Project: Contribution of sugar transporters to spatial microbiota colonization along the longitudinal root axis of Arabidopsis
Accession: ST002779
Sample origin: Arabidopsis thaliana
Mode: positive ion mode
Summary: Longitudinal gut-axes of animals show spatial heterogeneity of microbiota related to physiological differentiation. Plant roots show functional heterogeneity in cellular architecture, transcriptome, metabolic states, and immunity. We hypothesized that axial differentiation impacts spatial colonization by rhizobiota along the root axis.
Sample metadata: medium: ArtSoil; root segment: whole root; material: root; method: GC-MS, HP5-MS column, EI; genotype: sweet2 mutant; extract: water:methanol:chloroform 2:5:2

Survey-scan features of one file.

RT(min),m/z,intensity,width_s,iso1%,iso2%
15.53,117.0,1.4e4,4,16,-
15.53,161.0,3.9e3,2,-,-
15.54,286.2,1.6e4,2,27,9
15.54,160.0,2.8e3,2,-,-
15.55,190.1,4.3e3,2,-,-
15.55,332.1,2.9e3,2,-,-
15.55,189.0,1.5e4,2,-,-
15.55,129.0,9.8e3,2,-,-
15.55,191.1,9.4e3,2,23,15
15.55,157.0,7.6e3,2,-,-
15.55,229.1,7.4e3,2,-,-
15.55,331.1,7.4e3,2,-,-
15.55,143.0,6.1e3,2,-,-
15.55,220.1,3.3e3,2,-,-
15.55,231.0,2.4e3,3,-,-
15.55,405.1,2.1e3,2,-,-
15.55,307.1,1.5e4,2,27,11
15.55,204.1,1.1e4,2,-,-
15.55,277.1,1.1e4,2,32,21
15.55,359.1,1.1e4,2,38,24
15.55,133.0,1.0e4,3,-,-
15.55,433.2,9.5e3,2,45,-
15.55,435.2,7.9e3,2,38,26
15.55,221.1,7.6e3,4,25,17
15.55,291.1,4.4e3,2,-,-
15.55,345.1,4.1e3,2,37,22
15.55,245.1,4.0e3,2,-,-
15.55,130.0,3.6e3,3,-,-
15.55,423.2,2.8e3,2,44,20
15.55,102.0,2.5e3,3,-,-
15.55,406.2,2.1e3,2,-,-
15.55,379.1,1.9e3,2,-,-
15.56,407.1,1.8e3,2,-,-
15.57,297.1,3.4e3,3,-,-
15.58,270.2,3.7e3,2,-,-
15.58,281.0,2.7e3,4,-,-
15.58,295.1,2.7e3,4,30,-
15.59,140.0,1.2e4,2,-,-
15.60,170.0,2.1e3,2,-,-
15.60,246.1,4.6e3,2,-,-
